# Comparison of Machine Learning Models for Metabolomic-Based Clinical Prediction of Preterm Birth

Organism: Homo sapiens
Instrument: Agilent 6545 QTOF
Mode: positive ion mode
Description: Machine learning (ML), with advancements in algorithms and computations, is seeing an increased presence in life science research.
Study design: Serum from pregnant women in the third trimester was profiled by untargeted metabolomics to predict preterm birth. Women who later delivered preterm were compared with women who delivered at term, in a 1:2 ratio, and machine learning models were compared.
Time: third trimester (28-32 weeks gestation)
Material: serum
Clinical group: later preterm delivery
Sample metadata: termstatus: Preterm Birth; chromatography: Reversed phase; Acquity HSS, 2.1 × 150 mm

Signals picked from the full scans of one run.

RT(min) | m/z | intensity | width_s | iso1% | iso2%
1.28 | 188.127 | 4.4e3 | 4 | - | -
1.28 | 138.091 | 2.5e3 | 5 | 10 | -
1.28 | 160.097 | 2.0e3 | 4 | - | -
1.28 | 188.092 | 1.7e3 | 5 | - | -
1.28 | 226.107 | 1.4e3 | 4 | - | -
1.28 | 153.040 | 1.4e3 | 4 | - | -
1.28 | 200.126 | 1.1e3 | 4 | - | -
1.28 | 210.111 | 9.8e2 | 6 | - | -
1.28 | 171.148 | 8.9e2 | 4 | - | -
1.28 | 405.025 | 8.3e2 | 3 | - | -
1.28 | 246.133 | 7.5e2 | 4 | - | -
1.28 | 315.001 | 6.4e2 | 6 | - | -
1.28 | 196.096 | 6.0e2 | 6 | - | -
1.29 | 184.058 | 1.1e3 | 11 | - | -
1.29 | 247.078 | 1.1e3 | 8 | - | -
1.29 | 180.101 | 4.1e3 | 4 | 13 | -
1.29 | 276.143 | 4.1e3 | 5 | 15 | -
1.29 | 168.063 | 2.4e3 | 7 | - | -
1.29 | 172.040 | 1.8e3 | 7 | - | -
1.29 | 119.036 | 1.1e3 | 6 | - | -
1.29 | 305.119 | 1.0e3 | 8 | - | -
1.29 | 139.075 | 9.1e2 | 6 | - | -
1.29 | 233.099 | 8.2e2 | 8 | - | -
1.29 | 174.991 | 7.4e2 | 8 | - | -
1.30 | 89.070 | 3.6e3 | 4 | - | -
1.30 | 236.998 | 2.0e3 | 5 | - | -
1.30 | 261.093 | 1.4e3 | 10 | - | -
1.30 | 316.135 | 1.1e3 | 6 | - | -
1.30 | 111.053 | 1.0e3 | 6 | - | -
1.30 | 214.068 | 2.6e3 | 9 | - | -
1.30 | 245.099 | 2.2e3 | 10 | - | -
1.30 | 150.018 | 2.0e3 | 7 | - | -
1.30 | 143.032 | 1.2e3 | 9 | - | -
1.30 | 323.027 | 8.2e2 | 6 | - | -
1.31 | 221.032 | 2.4e3 | 8 | - | -
1.31 | 196.042 | 1.0e3 | 8 | - | -
1.31 | 172.061 | 5.8e2 | 9 | - | -
1.31 | 244.993 | 2.7e3 | 7 | - | -
1.31 | 159.027 | 2.1e3 | 9 | - | -
1.32 | 135.003 | 3.7e3 | 9 | - | -
1.32 | 162.017 | 1.0e3 | 9 | - | -
1.32 | 170.091 | 6.2e2 | 3 | - | -
1.32 | 132.076 | 6.1e2 | 5 | - | -
1.32 | 176.549 | 8.9e2 | 6 | - | -
1.34 | 138.053 | 2.2e3 | 10 | - | -
1.34 | 175.107 | 7.1e2 | 3 | - | -
1.34 | 337.040 | 2.0e3 | 13 | - | -
1.35 | 159.063 | 3.8e3 | 6 | 8 | -
1.35 | 112.530 | 1.4e3 | 16 | - | -
1.38 | 200.089 | 3.8e3 | 7 | - | -
1.39 | 157.141 | 1.3e3 | 9 | - | -
1.39 | 262.095 | 6.2e2 | 9 | - | -
1.39 | 81.009 | 6.1e2 | 15 | - | -
1.40 | 216.050 | 9.6e2 | 5 | - | -
1.40 | 213.036 | 9.5e2 | 8 | - | -
1.40 | 176.066 | 9.1e2 | 7 | - | -
1.41 | 259.024 | 9.1e2 | 13 | - | -
1.42 | 186.037 | 7.1e2 | 4 | - | -
1.42 | 269.053 | 2.2e3 | 14 | - | -
1.44 | 238.013 | 7.2e2 | 15 | - | -
1.46 | 158.963 | 4.2e3 | 13 | - | -
1.46 | 66.004 | 1.7e3 | 17 | - | -
1.46 | 72.937 | 1.3e3 | 89 | - | -
1.46 | 94.504 | 1.1e3 | 14 | - | -
1.47 | 188.000 | 9.7e2 | 15 | - | -
1.47 | 133.033 | 3.9e3 | 5 | - | -
1.47 | 103.023 | 1.2e3 | 16 | - | -
1.47 | 117.054 | 9.9e2 | 5 | - | -
1.47 | 286.043 | 7.4e2 | 12 | - | -
1.47 | 172.062 | 7.3e2 | 9 | - | -
1.49 | 244.082 | 9.7e2 | 12 | - | -
1.50 | 86.517 | 2.1e3 | 13 | - | -
1.50 | 162.998 | 7.9e2 | 6 | - | -
1.50 | 146.117 | 6.5e2 | 6 | - | -
1.51 | 199.058 | 2.2e3 | 23 | - | -
1.51 | 175.059 | 6.8e2 | 5 | - | -
1.51 | 249.028 | 1.3e3 | 5 | - | -
1.51 | 224.127 | 1.2e3 | 6 | - | -
1.51 | 143.117 | 8.7e2 | 6 | - | -
1.51 | 171.026 | 6.1e2 | 7 | - | -
1.51 | 169.058 | 5.9e2 | 6 | - | -
1.52 | 228.083 | 2.2e3 | 8 | - | -
1.52 | 269.087 | 1.8e3 | 7 | - | -
1.53 | 215.089 | 3.8e3 | 7 | 10 | -
1.53 | 213.123 | 2.4e3 | 6 | - | -
1.53 | 334.091 | 1.1e3 | 5 | - | -
1.53 | 201.030 | 1.2e3 | 5 | - | -
1.53 | 240.122 | 9.7e2 | 6 | - | -
1.53 | 327.190 | 8.0e2 | 12 | - | -
1.54 | 176.029 | 1.0e3 | 5 | - | -
1.55 | 196.096 | 1.2e3 | 6 | - | -
1.55 | 229.067 | 2.5e3 | 11 | - | -
1.55 | 250.104 | 1.7e3 | 5 | 14 | -
1.55 | 165.054 | 1.2e3 | 11 | - | -
1.56 | 216.054 | 9.4e2 | 8 | - | -
1.56 | 176.066 | 2.8e3 | 6 | - | -
1.56 | 280.091 | 2.3e3 | 7 | - | -
1.56 | 179.048 | 6.1e2 | 4 | - | -
1.57 | 316.135 | 2.5e3 | 7 | - | -
1.57 | 217.154 | 9.4e2 | 4 | - | -
1.57 | 282.190 | 5.9e2 | 5 | - | -
1.57 | 262.059 | 5.8e2 | 7 | - | -
1.57 | 87.063 | 5.8e2 | 5 | - | -
1.57 | 262.096 | 1.3e3 | 7 | - | -
1.58 | 128.070 | 3.0e3 | 5 | - | -
1.58 | 109.076 | 1.7e3 | 5 | - | -
1.58 | 365.140 | 9.2e2 | 7 | 41 | -
1.58 | 393.189 | 6.2e2 | 4 | - | -
1.58 | 154.084 | 2.0e3 | 5 | - | -
1.59 | 163.047 | 2.1e3 | 7 | - | -
1.59 | 100.075 | 5.8e2 | 8 | - | -
1.60 | 148.097 | 5.9e2 | 6 | - | -
1.60 | 170.079 | 8.5e2 | 6 | - | -
1.61 | 258.094 | 7.0e2 | 4 | - | -
1.61 | 162.058 | 6.1e2 | 6 | - | -
1.62 | 261.093 | 3.7e3 | 7 | - | -
1.62 | 98.060 | 1.2e3 | 6 | - | -
1.62 | 242.099 | 8.4e2 | 12 | - | -
1.63 | 260.112 | 9.3e2 | 6 | - | -
1.63 | 232.127 | 6.1e2 | 6 | - | -
1.64 | 234.133 | 7.0e2 | 10 | - | -
1.65 | 97.969 | 6.5e2 | 99 | - | -
1.65 | 155.118 | 6.0e2 | 5 | - | -
1.66 | 136.040 | 6.6e2 | 5 | - | -
1.67 | 186.055 | 1.8e3 | 6 | - | -
1.67 | 176.051 | 1.3e3 | 5 | - | -
1.67 | 289.149 | 8.0e2 | 7 | - | -
1.68 | 251.136 | 1.5e3 | 5 | - | -
1.68 | 124.076 | 6.4e2 | 9 | - | -
1.69 | 241.068 | 9.7e2 | 8 | - | -
1.69 | 244.080 | 7.5e2 | 8 | - | -
1.69 | 174.052 | 6.1e2 | 7 | - | -
1.70 | 152.070 | 2.8e3 | 7 | - | -
1.71 | 245.099 | 2.4e3 | 9 | - | -
1.71 | 204.123 | 2.0e3 | 7 | - | -
1.72 | 203.088 | 1.4e3 | 7 | - | -
1.73 | 225.122 | 1.6e3 | 8 | - | -
1.73 | 247.105 | 1.0e3 | 6 | - | -
1.73 | 88.076 | 1.2e3 | 5 | - | -
1.73 | 146.117 | 1.1e3 | 5 | - | -
1.73 | 129.066 | 7.0e2 | 7 | - | -
1.74 | 171.062 | 3.0e3 | 6 | - | -
1.74 | 185.078 | 2.1e3 | 6 | - | -
1.74 | 165.061 | 1.0e3 | 7 | - | -
1.74 | 240.083 | 8.5e2 | 10 | - | -
1.74 | 185.042 | 6.5e2 | 8 | - | -
1.76 | 162.036 | 1.5e3 | 7 | - | -
1.76 | 323.063 | 7.8e2 | 6 | - | -
1.77 | 175.059 | 2.5e3 | 4 | - | -
1.77 | 237.034 | 1.7e3 | 5 | - | -
1.77 | 253.067 | 8.1e2 | 5 | - | -
1.78 | 69.033 | 9.6e2 | 6 | - | -
1.78 | 107.541 | 8.7e2 | 5 | - | -
1.78 | 132.044 | 8.0e2 | 6 | - | -
1.78 | 227.052 | 6.8e2 | 11 | - | -
1.78 | 135.101 | 6.8e2 | 5 | - | -
1.78 | 133.051 | 2.9e3 | 5 | - | -
1.78 | 184.058 | 1.7e3 | 11 | - | -
1.78 | 219.053 | 1.3e3 | 4 | - | -
1.78 | 275.046 | 1.2e3 | 5 | - | -
1.78 | 269.030 | 1.2e3 | 5 | - | -
1.78 | 395.058 | 1.1e3 | 4 | - | -
1.78 | 97.991 | 1.0e3 | 6 | - | -
1.78 | 190.046 | 9.6e2 | 8 | - | -
1.78 | 293.053 | 9.1e2 | 4 | - | -
1.78 | 277.094 | 6.9e2 | 4 | - | -
1.78 | 183.062 | 6.3e2 | 13 | - | -
1.78 | 236.050 | 6.0e2 | 10 | - | -
1.79 | 124.990 | 4.4e3 | 5 | - | -
1.79 | 131.001 | 3.5e3 | 9 | - | -
1.79 | 113.963 | 3.2e3 | 90 | - | -
1.79 | 247.048 | 1.3e3 | 4 | - | -
1.79 | 166.017 | 1.3e3 | 6 | - | -
1.79 | 190.107 | 1.1e3 | 8 | - | -
1.79 | 115.075 | 1.1e3 | 7 | - | -
1.79 | 217.038 | 9.1e2 | 5 | - | -
1.79 | 281.053 | 7.5e2 | 6 | - | -
1.79 | 339.096 | 7.2e2 | 5 | - | -
1.79 | 179.079 | 6.6e2 | 11 | - | -
1.79 | 181.989 | 6.1e2 | 6 | - | -
1.79 | 361.077 | 1.6e3 | 5 | - | -
1.79 | 327.094 | 1.3e3 | 7 | - | -
1.79 | 109.023 | 1.2e3 | 6 | - | -
1.79 | 112.990 | 9.5e2 | 26 | - | -
1.80 | 303.035 | 8.7e2 | 7 | - | -
1.81 | 184.028 | 1.0e3 | 9 | - | -
1.81 | 150.022 | 9.5e2 | 6 | - | -
1.81 | 320.025 | 6.3e2 | 6 | - | -
1.81 | 193.997 | 1.6e3 | 57 | - | -
1.83 | 201.073 | 1.9e3 | 17 | - | -
1.84 | 299.107 | 6.0e2 | 6 | - | -
1.84 | 293.089 | 1.5e3 | 6 | - | -
1.84 | 344.132 | 1.4e3 | 6 | - | -
1.84 | 282.190 | 8.7e2 | 5 | - | -
1.85 | 151.096 | 3.2e3 | 6 | - | -
1.86 | 168.123 | 7.5e2 | 6 | - | -
1.86 | 95.025 | 3.5e3 | 7 | - | -
1.86 | 189.051 | 8.9e2 | 7 | - | -
1.87 | 252.039 | 7.6e2 | 6 | - | -
1.87 | 137.019 | 7.5e2 | 72 | - | -
1.87 | 141.049 | 1.1e3 | 6 | - | -
1.87 | 103.086 | 1.0e3 | 6 | - | -
1.87 | 125.068 | 9.2e2 | 6 | - | -
1.88 | 255.083 | 2.3e3 | 10 | - | -
1.90 | 217.097 | 1.6e3 | 13 | - | -
1.91 | 275.109 | 3.5e3 | 8 | 14 | -
1.91 | 157.047 | 1.1e3 | 6 | - | -
1.91 | 284.111 | 1.1e3 | 18 | - | -
1.92 | 116.016 | 2.5e3 | 6 | - | -
1.92 | 220.058 | 6.3e2 | 6 | - | -
1.92 | 293.146 | 2.3e3 | 6 | - | -
1.92 | 137.998 | 9.0e2 | 6 | - | -
1.93 | 235.035 | 3.0e3 | 5 | - | -
1.93 | 303.103 | 8.1e2 | 19 | - | -
1.93 | 176.128 | 6.4e2 | 7 | - | -
1.93 | 210.073 | 1.9e3 | 7 | - | -
1.94 | 149.037 | 9.0e2 | 6 | - | -
1.94 | 196.094 | 9.6e2 | 7 | - | -
1.96 | 276.130 | 6.3e2 | 5 | - | -
1.97 | 100.075 | 1.3e3 | 12 | - | -
1.97 | 277.059 | 1.1e3 | 8 | - | -
1.98 | 181.058 | 1.5e3 | 7 | - | -
1.98 | 138.053 | 7.8e2 | 7 | - | -
1.98 | 166.046 | 7.2e2 | 19 | - | -
1.98 | 159.076 | 6.4e2 | 7 | - | -
1.98 | 147.002 | 3.9e3 | 10 | - | -
1.98 | 139.034 | 3.5e3 | 7 | - | -
1.98 | 184.094 | 9.9e2 | 12 | - | -
1.99 | 93.010 | 6.1e2 | 8 | - | -
1.99 | 276.133 | 6.1e2 | 4 | - | -
1.99 | 113.523 | 1.8e3 | 7 | - | -
1.99 | 90.091 | 1.3e3 | 14 | - | -
1.99 | 145.033 | 1.2e3 | 9 | - | -
2.00 | 88.932 | 7.7e2 | 86 | - | -
2.01 | 204.123 | 3.8e3 | 7 | 10 | -
2.01 | 167.056 | 1.5e3 | 7 | - | -
2.01 | 162.058 | 1.2e3 | 6 | - | -
2.01 | 213.092 | 7.1e2 | 7 | - | -
2.02 | 234.133 | 4.4e3 | 13 | - | -
2.02 | 223.082 | 6.6e2 | 5 | - | -
2.02 | 183.063 | 1.5e3 | 8 | - | -
2.02 | 290.092 | 1.4e3 | 6 | - | -
2.02 | 225.074 | 6.0e2 | 8 | - | -
2.03 | 247.071 | 8.2e2 | 7 | - | -
2.04 | 418.191 | 3.9e3 | 7 | - | -
2.04 | 262.127 | 1.3e3 | 18 | - | -
2.04 | 195.063 | 8.3e2 | 8 | - | -
2.04 | 228.573 | 6.2e2 | 7 | - | -
2.05 | 239.077 | 1.9e3 | 7 | - | -
2.05 | 235.136 | 6.5e2 | 11 | - | -
2.05 | 273.093 | 1.4e3 | 14 | - | -
2.05 | 419.195 | 7.4e2 | 7 | - | -
2.06 | 253.117 | 2.1e3 | 6 | - | -
2.08 | 141.958 | 3.4e3 | 102 | - | -
2.08 | 88.075 | 8.1e2 | 8 | - | -
2.08 | 261.059 | 6.8e2 | 7 | - | -
2.09 | 181.133 | 6.7e2 | 8 | - | -
2.10 | 188.128 | 7.1e2 | 9 | - | -
2.11 | 321.141 | 6.7e2 | 12 | - | -
2.11 | 144.047 | 8.8e2 | 4 | - | -
2.12 | 316.135 | 2.4e3 | 6 | - | -
2.12 | 276.143 | 9.5e2 | 6 | - | -
2.14 | 156.027 | 7.6e2 | 5 | - | -
2.15 | 122.096 | 1.4e3 | 9 | - | -
2.15 | 198.074 | 1.4e3 | 9 | - | -
2.16 | 156.063 | 8.3e2 | 7 | - | -
2.16 | 168.063 | 1.6e3 | 8 | - | -
2.16 | 242.099 | 5.8e2 | 7 | - | -
2.19 | 187.094 | 7.8e2 | 8 | - | -
2.20 | 191.078 | 1.4e3 | 8 | - | -
2.20 | 227.052 | 9.4e2 | 7 | - | -
2.20 | 232.089 | 7.2e2 | 8 | - | -
2.20 | 289.124 | 1.6e3 | 16 | - | -
2.20 | 210.112 | 1.0e3 | 10 | - | -
2.20 | 210.073 | 9.5e2 | 11 | - | -
2.20 | 163.033 | 6.7e2 | 6 | - | -
2.21 | 166.047 | 1.1e3 | 12 | - | -
2.21 | 101.060 | 1.5e3 | 6 | - | -
2.22 | 277.065 | 1.0e3 | 6 | - | -
2.23 | 155.001 | 3.4e3 | 7 | - | -
2.23 | 99.044 | 2.9e3 | 7 | - | -
2.23 | 247.048 | 2.9e3 | 7 | 11 | -
2.23 | 136.028 | 6.1e2 | 5 | - | -
2.24 | 299.047 | 9.6e2 | 5 | - | -
2.24 | 240.083 | 1.3e3 | 9 | - | -
2.24 | 162.091 | 7.4e2 | 7 | - | -
2.25 | 157.047 | 3.4e3 | 7 | - | -
2.25 | 124.028 | 3.2e3 | 7 | - | -
2.25 | 167.056 | 1.8e3 | 7 | - | -
2.25 | 98.518 | 1.6e3 | 6 | - | -
2.25 | 212.000 | 6.4e2 | 8 | - | -
2.26 | 139.036 | 3.3e3 | 9 | - | -
2.27 | 204.123 | 2.2e3 | 7 | - | -
2.28 | 113.060 | 8.1e2 | 7 | - | -
2.28 | 137.060 | 7.0e2 | 7 | - | -
2.29 | 193.045 | 9.0e2 | 7 | - | -
2.32 | 143.067 | 4.0e3 | 6 | - | -
2.32 | 158.081 | 7.3e2 | 8 | - | -
2.32 | 142.938 | 6.1e2 | 24 | - | -
2.34 | 247.128 | 1.4e3 | 8 | - | -
2.34 | 180.063 | 1.0e3 | 9 | - | -
2.36 | 89.507 | 4.6e3 | 118 | - | -
2.36 | 182.985 | 9.8e2 | 85 | - | -
2.36 | 237.109 | 2.3e3 | 7 | - | -
2.36 | 156.063 | 2.1e3 | 6 | - | -
2.36 | 152.069 | 2.0e3 | 14 | - | -
2.37 | 203.088 | 1.9e3 | 8 | - | -
2.38 | 214.117 | 5.9e2 | 9 | - | -
2.39 | 149.020 | 8.7e2 | 9 | - | -
2.39 | 155.068 | 8.3e2 | 8 | - | -
2.40 | 188.125 | 7.3e2 | 11 | - | -
2.41 | 228.969 | 6.5e2 | 26 | - | -
2.43 | 157.096 | 3.8e3 | 4 | 9 | -
2.43 | 111.091 | 2.3e3 | 5 | - | -
2.43 | 61.007 | 1.0e3 | 41 | - | -
2.45 | 136.075 | 9.1e2 | 8 | - | -
2.46 | 164.920 | 6.5e2 | 54 | - | -
2.47 | 334.172 | 7.7e2 | 10 | - | -
2.48 | 163.034 | 3.0e3 | 6 | - | -
2.48 | 169.047 | 2.9e3 | 11 | - | -
2.48 | 141.052 | 7.6e2 | 5 | - | -
2.48 | 203.023 | 6.2e2 | 5 | - | -
2.48 | 217.097 | 8.5e2 | 12 | - | -
2.49 | 209.092 | 4.4e3 | 7 | 13 | -
2.49 | 279.100 | 6.6e2 | 10 | - | -
2.49 | 150.053 | 5.9e2 | 18 | - | -
2.49 | 260.148 | 5.8e2 | 11 | - | -
2.50 | 168.063 | 3.6e3 | 7 | - | -
2.50 | 202.143 | 1.5e3 | 8 | - | -
2.50 | 235.137 | 9.8e2 | 10 | - | -
2.50 | 187.094 | 3.0e3 | 7 | - | -
2.50 | 215.053 | 2.0e3 | 12 | - | -
2.50 | 305.085 | 7.5e2 | 11 | - | -
2.50 | 216.122 | 6.2e2 | 6 | - | -
2.52 | 275.109 | 3.4e3 | 10 | - | -
2.52 | 139.095 | 1.2e3 | 7 | - | -
2.53 | 226.104 | 7.2e2 | 8 | - | -
2.55 | 172.096 | 1.3e3 | 8 | - | -
2.55 | 211.106 | 6.5e2 | 9 | - | -
2.55 | 471.229 | 7.6e2 | 7 | - | -
2.56 | 118.065 | 8.0e2 | 7 | - | -
2.56 | 188.068 | 3.4e3 | 6 | - | -
2.57 | 167.067 | 2.5e3 | 11 | - | -
2.57 | 280.091 | 8.2e2 | 6 | - | -
2.57 | 119.072 | 7.4e2 | 7 | - | -
2.57 | 107.049 | 4.5e3 | 7 | 11 | -
2.57 | 149.059 | 3.7e3 | 7 | 11 | -
2.57 | 243.083 | 1.5e3 | 14 | - | -
2.57 | 105.069 | 9.8e2 | 8 | - | -
2.57 | 250.038 | 6.9e2 | 8 | - | -
2.58 | 91.054 | 2.2e3 | 7 | - | -
2.58 | 77.039 | 2.1e3 | 7 | - | -
2.58 | 283.164 | 9.7e2 | 11 | - | -
2.58 | 191.078 | 6.8e2 | 7 | - | -
2.58 | 296.079 | 6.1e2 | 7 | - | -
2.58 | 225.123 | 2.3e3 | 12 | - | -
2.58 | 210.049 | 2.0e3 | 7 | - | -
2.58 | 93.070 | 1.3e3 | 7 | - | -
2.58 | 102.046 | 9.7e2 | 7 | - | -
2.59 | 282.119 | 2.0e3 | 5 | - | -
2.60 | 98.059 | 6.4e2 | 6 | - | -
2.60 | 87.080 | 1.8e3 | 5 | - | -
2.61 | 92.536 | 1.8e3 | 5 | - | -
2.61 | 279.130 | 6.9e2 | 10 | - | -
2.62 | 175.107 | 1.5e3 | 9 | - | -
2.63 | 189.043 | 3.1e3 | 6 | - | -
2.63 | 328.138 | 2.2e3 | 17 | 19 | -
2.63 | 193.045 | 6.5e2 | 6 | - | -
2.64 | 118.046 | 1.6e3 | 6 | - | -
2.64 | 211.057 | 9.3e2 | 13 | - | -
2.64 | 310.127 | 7.8e2 | 14 | - | -
2.64 | 123.061 | 7.0e2 | 7 | - | -
2.66 | 187.057 | 7.8e2 | 8 | - | -
2.66 | 228.088 | 1.2e3 | 28 | - | -
2.66 | 113.059 | 7.6e2 | 7 | - | -
2.68 | 158.118 | 3.1e3 | 5 | - | -
2.69 | 215.125 | 6.3e2 | 6 | - | -
2.70 | 204.123 | 2.9e3 | 5 | - | -
2.70 | 90.091 | 1.3e3 | 9 | - | -
2.70 | 240.101 | 1.2e3 | 11 | - | -
2.70 | 262.083 | 7.7e2 | 11 | - | -
2.71 | 114.091 | 8.0e2 | 8 | - | -
2.72 | 173.080 | 1.3e3 | 9 | - | -
2.72 | 239.077 | 7.4e2 | 5 | - | -
2.73 | 261.059 | 1.3e3 | 6 | - | -
2.73 | 295.126 | 6.3e2 | 11 | - | -
2.74 | 192.063 | 4.4e3 | 6 | 9 | -
2.76 | 169.083 | 1.1e3 | 10 | - | -
2.76 | 187.094 | 1.4e3 | 5 | - | -
2.76 | 270.144 | 7.0e2 | 6 | - | -
2.77 | 249.125 | 7.3e2 | 5 | - | -
2.77 | 139.075 | 7.3e2 | 6 | - | -
2.77 | 181.085 | 5.8e2 | 4 | - | -
2.77 | 180.101 | 1.0e3 | 5 | - | -
2.78 | 186.074 | 1.1e3 | 6 | - | -
2.78 | 120.531 | 9.8e2 | 6 | - | -
2.78 | 146.041 | 7.1e2 | 7 | - | -
2.79 | 166.048 | 6.1e2 | 7 | - | -
2.79 | 205.044 | 2.9e3 | 5 | - | -
2.79 | 319.098 | 6.5e2 | 6 | - | -
